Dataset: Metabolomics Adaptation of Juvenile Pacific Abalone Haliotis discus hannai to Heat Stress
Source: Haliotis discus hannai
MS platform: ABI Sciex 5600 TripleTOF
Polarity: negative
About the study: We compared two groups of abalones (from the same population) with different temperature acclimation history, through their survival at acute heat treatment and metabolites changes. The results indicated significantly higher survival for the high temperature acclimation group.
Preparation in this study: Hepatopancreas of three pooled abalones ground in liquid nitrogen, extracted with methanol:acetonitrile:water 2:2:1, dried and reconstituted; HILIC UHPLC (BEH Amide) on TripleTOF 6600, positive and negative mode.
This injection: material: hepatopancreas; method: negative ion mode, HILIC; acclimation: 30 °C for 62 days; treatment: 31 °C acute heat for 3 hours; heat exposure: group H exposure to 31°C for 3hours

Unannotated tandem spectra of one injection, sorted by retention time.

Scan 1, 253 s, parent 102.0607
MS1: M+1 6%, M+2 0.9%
41.9971:100%

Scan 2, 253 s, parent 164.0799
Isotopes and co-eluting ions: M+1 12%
45.0025:9%,
45.9959:11%,
59.0107:11%,
66.0385:9%,
72.0126:32%,
77.0467:11%,
80.9686:9%,
91.0572:22%,
101.0389:9%,
103.0561:100%,
118.0724:9%,
121.0147:11%,
147.0492:11%

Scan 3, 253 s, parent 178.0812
58.0078:9%,
59.0139:30%,
60.0189:5%,
60.9929:100%

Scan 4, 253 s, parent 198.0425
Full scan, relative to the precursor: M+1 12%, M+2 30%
55.0298:43%,
58.0078:50%,
59.0128:100%,
60.9939:100%,
69.0259:43%,
72.0126:100%,
77.9709:43%,
80.9168:43%,
81.9630:43%,
86.0196:43%,
98.9982:43%,
104.0529:43%,
112.0106:100%,
114.0589:43%,
118.0602:43%,
119.0164:43%,
125.0188:100%,
126.0028:43%,
128.0316:43%,
131.0562:43%,
139.0064:50%,
144.0450:43%,
155.0399:43%,
168.0092:43%,
181.0113:50%

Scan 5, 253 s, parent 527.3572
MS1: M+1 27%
59.0150:52%,
176.0934:100%

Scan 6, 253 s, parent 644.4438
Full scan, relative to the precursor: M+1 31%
59.0139:15%,
176.0934:100%

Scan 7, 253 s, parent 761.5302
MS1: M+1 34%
59.0139:10%,
176.0934:100%,
293.1707:16%

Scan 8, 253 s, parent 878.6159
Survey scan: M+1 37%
176.0934:100%,
293.1707:45%,
410.2478:7%,
527.3289:9%

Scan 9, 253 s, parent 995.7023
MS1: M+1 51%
176.0915:100%,
293.1732:74%,
410.2478:20%,
527.3289:66%,
644.4042:25%

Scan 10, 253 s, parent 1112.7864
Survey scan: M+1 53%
176.0915:62%,
293.1707:79%,
410.2535:16%,
527.3257:100%,
644.4042:59%,
761.4854:46%,
878.5640:10%

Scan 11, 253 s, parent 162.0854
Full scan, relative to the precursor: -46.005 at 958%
45.0006:100%,
45.4571:6%,
59.0117:6%,
65.0067:6%

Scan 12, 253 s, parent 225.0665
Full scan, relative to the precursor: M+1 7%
79.9576:19%,
124.0073:100%,
181.0302:8%

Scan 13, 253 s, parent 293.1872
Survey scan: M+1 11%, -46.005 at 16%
59.0139:100%

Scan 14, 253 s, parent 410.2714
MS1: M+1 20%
59.0128:100%,
176.0915:21%,
221.1531:9%,
410.2734:6%

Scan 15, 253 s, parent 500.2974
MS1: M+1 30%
59.0182:50%,
98.0219:43%,
128.0348:100%,
129.1040:43%,
130.0862:50%,
156.0775:43%,
160.0634:43%,
166.0803:43%,
176.0934:43%,
183.0894:43%,
212.1946:43%,
220.1532:43%,
236.0910:50%,
287.0814:43%,
294.0954:43%,
303.2317:43%,
308.1654:43%,
322.1654:43%,
352.1895:43%,
369.2515:43%,
382.3712:43%,
383.1437:43%,
387.2256:43%,
394.1225:43%,
408.2379:43%,
410.2478:43%,
413.1934:43%,
422.3301:43%,
440.2072:50%,
440.3281:100%,
465.2500:50%,
480.7574:43%,
482.2653:43%,
483.2781:43%,
486.5460:43%

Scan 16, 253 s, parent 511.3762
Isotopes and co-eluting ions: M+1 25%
59.0139:7%,
451.3304:100%

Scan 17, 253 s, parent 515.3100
59.0128:25%,
61.9924:25%,
83.0134:21%,
87.0550:21%,
112.0492:21%,
112.9854:21%,
116.0759:21%,
128.0364:21%,
155.0836:21%,
187.1044:21%,
201.1009:21%,
212.0779:21%,
224.1075:21%,
226.1254:21%,
237.1177:21%,
251.0491:21%,
290.1061:21%,
300.2097:21%,
323.1398:21%,
339.1446:21%,
356.2228:21%,
382.1733:21%,
387.2008:25%,
397.7465:21%,
399.2641:21%,
437.3283:25%,
449.8956:21%,
451.3334:100%,
452.2744:21%,
453.1714:21%,
453.3449:25%,
455.3249:50%,
471.2040:25%,
479.2210:21%,
485.2759:75%,
497.2802:25%

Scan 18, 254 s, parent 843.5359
141.0184:100%,
141.9143:9%,
176.0953:11%,
258.0917:63%,
260.9578:9%,
375.1863:11%,
582.4557:9%,
712.4617:9%,
726.0975:9%

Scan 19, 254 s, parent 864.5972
162.0805:100%,
169.0856:12%,
258.1007:28%,
279.1578:28%,
289.9697:12%,
375.1673:12%,
396.2484:14%,
487.1785:12%,
513.2986:28%,
586.3353:12%,
747.2814:12%,
790.3734:12%

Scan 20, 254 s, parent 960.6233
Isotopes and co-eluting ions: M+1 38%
141.0184:42%,
162.0734:14%,
258.0894:100%,
259.8058:12%,
293.1924:12%,
375.0176:12%,
375.1891:14%,
492.2632:28%,
545.6867:12%,
609.1306:12%,
609.3352:14%,
609.4393:12%,
609.6856:12%,
726.0899:12%,
726.2225:12%,
726.4497:12%,
843.5026:12%,
844.3027:12%,
861.3791:12%,
864.5289:12%,
903.4975:12%

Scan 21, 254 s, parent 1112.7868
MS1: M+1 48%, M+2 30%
176.0934:75%,
293.1732:45%,
410.2620:13%,
527.3289:98%,
644.4113:100%,
761.4854:86%,
878.5848:13%

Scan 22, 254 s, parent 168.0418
42.0026:20%,
59.0150:17%,
63.9674:17%,
79.9589:100%,
80.9699:20%,
81.9299:17%,
82.9238:17%,
83.9971:17%,
96.0451:17%,
100.0398:17%,
123.0156:17%

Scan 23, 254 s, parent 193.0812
41.0049:43%,
43.0187:43%,
57.0368:43%,
59.0161:43%,
61.9857:43%,
73.0262:43%,
75.0090:100%,
79.9589:50%,
85.0345:43%,
94.0272:43%,
95.0287:43%,
104.0471:43%,
106.9818:43%,
131.0948:43%,
132.9873:43%,
144.9961:43%,
149.0258:43%,
150.0276:43%,
176.0225:43%,
177.0663:43%,
185.0188:43%

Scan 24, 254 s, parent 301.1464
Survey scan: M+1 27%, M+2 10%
44.0152:29%,
57.0315:33%,
58.0088:29%,
59.0128:67%,
61.0620:29%,
66.0362:29%,
71.0238:67%,
72.9926:33%,
75.0126:33%,
77.0356:29%,
81.0470:67%,
83.0531:29%,
85.0306:67%,
91.0518:29%,
93.0486:29%,
95.0341:29%,
110.0766:100%,
111.0178:67%,
112.0448:29%,
113.0750:29%,
119.0241:29%,
120.0489:29%,
130.0862:29%,
134.9897:33%,
136.0499:29%,
143.0802:29%,
146.0659:67%,
147.0594:33%,
154.0598:67%,
164.0707:67%,
165.0911:33%,
203.0827:33%,
225.0257:67%,
240.1243:33%,
241.1467:33%,
257.1331:67%

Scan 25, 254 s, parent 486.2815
81.0204:21%,
114.0244:21%,
124.0105:21%,
127.0524:50%,
128.0364:21%,
130.0927:21%,
153.1193:21%,
166.0658:21%,
181.0623:21%,
184.0681:50%,
186.1234:25%,
192.1142:21%,
193.1362:21%,
198.0832:50%,
200.0958:21%,
201.1667:21%,
217.0843:25%,
241.0943:25%,
244.1128:25%,
284.2643:50%,
326.1682:25%,
338.1696:21%,
338.7255:21%,
339.2145:100%,
339.8100:21%,
340.7407:21%,
352.3530:21%,
353.9375:21%,
354.1914:75%,
356.2255:21%,
357.2129:75%,
399.1715:25%,
411.2247:50%,
442.2499:25%,
454.2220:50%,
468.2527:25%

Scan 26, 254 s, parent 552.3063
113.0690:29%,
127.0555:29%,
130.0894:29%,
141.0685:29%,
165.0207:29%,
166.1002:29%,
168.0675:29%,
198.0851:29%,
200.0461:33%,
201.0272:100%,
207.0693:29%,
216.0957:29%,
227.1133:33%,
229.1212:29%,
255.2257:29%,
272.9123:29%,
280.1260:29%,
281.1478:29%,
326.2063:29%,
334.1964:29%,
339.1938:33%,
352.0576:29%,
354.2099:33%,
360.1511:29%,
369.2325:29%,
377.1815:29%,
384.1925:67%,
395.1917:100%,
409.2124:29%,
421.2132:29%,
427.1930:29%,
465.3228:29%,
474.1952:29%,
477.2480:29%,
486.2546:33%,
487.4360:29%

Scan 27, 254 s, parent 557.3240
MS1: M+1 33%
88.0016:21%,
89.0236:50%,
189.1108:21%,
201.0232:25%,
203.2169:21%,
203.9989:21%,
215.1465:21%,
227.1133:21%,
230.0880:21%,
285.1797:21%,
286.1725:21%,
294.1918:21%,
297.1084:21%,
310.7711:21%,
316.2202:21%,
317.2105:21%,
327.1664:21%,
336.0977:21%,
365.2200:21%,
377.1924:21%,
378.1155:21%,
421.1930:21%,
422.2348:21%,
431.1873:21%,
469.2628:21%,
485.0778:21%,
513.2699:100%,
515.2394:21%,
521.2891:21%,
527.1966:21%,
527.2999:25%,
534.1373:21%,
539.2812:50%,
552.3149:21%,
555.6159:21%

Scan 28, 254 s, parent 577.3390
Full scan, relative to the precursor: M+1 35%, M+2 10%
59.0128:15%,
89.0276:4%,
94.0312:4%,
130.0878:4%,
143.0012:4%,
187.0948:5%,
199.0713:5%,
217.0988:4%,
238.1207:5%,
262.1601:4%,
282.0816:4%,
284.1459:4%,
285.1440:4%,
326.9834:4%,
332.1700:4%,
366.1767:4%,
369.2083:34%,
371.2200:4%,
380.0554:4%,
388.1720:5%,
398.2314:4%,
408.1953:4%,
410.8714:4%,
427.2481:5%,
435.9335:4%,
473.2256:4%,
487.2375:4%,
494.1076:4%,
495.0201:4%,
499.6804:4%,
501.2083:4%,
503.2301:5%,
505.7047:4%,
519.2632:100%,
527.3450:5%,
557.2502:5%

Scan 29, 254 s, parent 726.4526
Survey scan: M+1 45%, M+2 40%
59.0117:15%,
128.0332:15%,
141.0217:100%,
225.2303:15%,
258.0939:34%,
315.1440:15%,
369.2191:17%,
434.9071:15%,
466.2478:15%,
473.8709:15%,
474.8932:15%,
481.2444:15%,
519.2601:34%,
568.1207:15%,
574.2366:15%,
577.3187:51%,
587.7075:15%,
597.3986:15%

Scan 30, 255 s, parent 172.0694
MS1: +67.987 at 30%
44.0152:43%,
52.0197:43%,
57.0368:43%,
60.0113:43%,
66.0328:50%,
72.0114:43%,
82.0317:50%,
83.0480:50%,
88.0412:100%,
95.0451:43%,
95.9391:43%,
103.0561:50%,
110.0633:43%,
114.0559:43%

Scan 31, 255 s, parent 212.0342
41.9971:21%,
63.9606:21%,
76.9739:25%,
79.9551:50%,
80.9130:21%,
81.0331:21%,
87.0104:25%,
94.9834:25%,
98.0594:21%,
104.0385:21%,
108.0469:21%,
110.0471:21%,
122.0216:21%,
124.0058:100%,
129.9340:21%,
130.0846:100%,
136.0089:21%,
137.0170:21%,
140.0738:21%,
140.9984:21%,
142.1286:21%,
146.0947:25%,
148.1059:21%,
151.9980:21%,
153.0411:21%,
156.0143:21%,
182.0090:25%,
194.0748:21%

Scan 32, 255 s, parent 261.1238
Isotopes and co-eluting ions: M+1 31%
42.0008:67%,
57.0368:29%,
59.0117:33%,
68.0486:29%,
72.9938:29%,
74.0276:29%,
80.9167:29%,
82.0292:67%,
83.0480:29%,
84.0126:29%,
85.0306:29%,
88.0372:33%,
99.0108:29%,
108.0177:29%,
115.0546:33%,
124.0073:33%,
126.0201:33%,
127.0444:29%,
128.0348:29%,
130.0910:100%,
139.0527:29%,
143.0903:33%,
144.0062:33%,
145.0723:29%,
146.1814:29%,
147.0475:29%,
152.0084:33%,
156.0389:29%,
158.0182:29%,
168.0675:29%,
181.1814:29%,
199.0713:29%,
200.0421:29%,
200.9833:29%,
204.0912:29%,
215.0722:67%

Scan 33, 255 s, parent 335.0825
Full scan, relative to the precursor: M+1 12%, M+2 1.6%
78.9592:43%,
110.9837:70%,
125.0360:100%,
130.0846:4%,
209.0213:25%

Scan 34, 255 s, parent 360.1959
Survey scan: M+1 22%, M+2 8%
58.0356:7%,
62.9710:7%,
89.0289:7%,
97.0282:7%,
110.9778:7%,
112.0403:7%,
121.0379:7%,
124.0433:7%,
125.0345:24%,
127.0492:16%,
128.0427:8%,
129.0545:7%,
130.0878:100%,
133.0602:7%,
138.0305:7%,
139.0876:16%,
145.0554:16%,
155.0854:8%,
166.0604:7%,
167.0506:7%,
172.0404:7%,
176.0337:7%,
177.0195:7%,
181.0945:7%,
182.1418:7%,
183.0704:8%,
187.1043:8%,
188.1033:7%,
199.0733:7%,
199.1744:7%,
209.0192:8%,
216.9994:7%,
222.1302:16%,
240.1395:8%,
266.1089:8%,
316.1452:24%

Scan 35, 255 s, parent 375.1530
73.0406:43%,
84.0100:43%,
89.0249:43%,
111.0755:43%,
114.0574:43%,
116.0486:43%,
127.0476:43%,
129.0609:50%,
130.0910:100%,
131.0545:43%,
139.0776:43%,
141.0134:43%,
149.0343:43%,
153.0706:43%,
154.9996:43%,
157.0604:43%,
162.0573:43%,
169.0582:43%,
170.0536:43%,
173.0058:50%,
174.0647:43%,
174.9930:50%,
188.0725:43%,
192.9858:43%,
195.0372:43%,
196.9574:43%,
203.1067:43%,
205.0621:43%,
211.1151:43%,
217.0035:100%,
222.1071:43%,
243.0424:43%,
257.9743:100%,
274.1185:50%,
289.1399:50%,
316.1402:100%

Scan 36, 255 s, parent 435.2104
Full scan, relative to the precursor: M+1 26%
59.0160:50%,
100.0370:43%,
114.0529:43%,
116.0668:43%,
127.0555:50%,
128.0395:50%,
130.0846:43%,
137.0598:43%,
145.0638:100%,
164.0797:50%,
171.9980:43%,
185.9834:43%,
201.0232:43%,
213.0757:50%,
214.0862:50%,
216.9994:43%,
223.1072:50%,
227.0053:43%,
241.1358:43%,
257.0880:100%,
269.1482:43%,
273.1561:43%,
275.0989:50%,
282.0793:43%,
286.0703:43%,
302.0777:43%,
345.1518:50%,
347.0995:43%,
359.1597:50%,
375.3033:43%,
385.1627:43%,
403.1599:50%,
404.1593:43%,
435.2061:50%

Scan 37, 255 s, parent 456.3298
74.0227:43%,
100.0426:43%,
118.0662:43%,
130.0814:100%,
135.0012:43%,
144.0619:100%,
189.0006:100%,
200.0461:43%,
211.1151:43%,
220.0927:43%,
227.0667:43%,
228.1416:43%,
234.0527:43%,
243.1542:43%,
251.0357:43%,
256.1088:43%,
268.0864:50%,
339.1860:43%,
353.2003:50%,
366.2869:43%,
368.2530:43%,
369.2109:100%,
370.2485:50%,
396.1057:43%,
396.2456:43%,
412.2227:43%,
412.4310:43%,
438.1192:43%,
438.2457:50%

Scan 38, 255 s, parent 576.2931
156.0582:43%,
163.0337:43%,
171.0098:43%,
187.0851:50%,
189.0064:43%,
199.0713:50%,
202.0466:43%,
209.1066:43%,
217.0925:50%,
226.0936:43%,
242.0029:43%,
248.1030:43%,
258.2046:43%,
269.3303:50%,
274.1837:43%,
282.0816:43%,
284.1174:50%,
314.1145:43%,
342.1793:43%,
391.1763:43%,
396.9088:43%,
401.2575:43%,
428.0996:43%,
456.3149:100%,
459.3308:43%,
484.2238:50%,
489.2402:43%,
496.1401:43%,
500.1988:50%,
502.2092:100%,
513.7698:43%,
515.2393:43%,
532.0153:43%,
532.2260:50%

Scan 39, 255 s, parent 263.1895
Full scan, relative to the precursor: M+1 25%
44.0134:43%,
58.0313:43%,
59.0139:100%,
74.0251:50%,
74.9883:43%,
79.9576:43%,
83.0160:43%,
87.0065:100%,
89.0236:43%,
100.0398:50%,
102.0571:50%,
119.0333:43%,
128.0411:43%,
129.0704:43%,
130.0910:100%,
131.0931:43%,
132.0926:50%,
138.0586:43%,
143.0953:43%,
144.0467:43%,
146.0540:100%,
147.0662:100%,
151.0552:43%,
160.0296:100%,
161.0463:43%,
191.0696:50%,
220.0969:43%,
222.9708:50%,
235.1030:43%,
245.0666:50%,
248.9915:43%

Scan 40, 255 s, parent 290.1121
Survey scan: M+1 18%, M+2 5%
43.0012:86%,
57.9767:86%,
59.0160:86%,
71.9947:100%,
72.9974:86%,
83.0173:86%,
86.0262:100%,
87.0222:86%,
89.0236:86%,
100.0412:100%,
102.0585:86%,
103.0019:100%,
110.0338:86%,
111.0015:86%,
115.0848:86%,
119.9657:86%,
123.0327:86%,
124.0026:86%,
125.1036:86%,
126.0217:86%,
127.0571:86%,
128.0348:100%,
130.0942:100%,
131.0288:86%,
131.9957:86%,
139.0312:86%,
147.0628:86%,
156.0564:86%,
163.0319:86%,
175.0971:86%,
185.0723:86%,
200.0123:86%,
214.0574:86%,
218.1021:86%
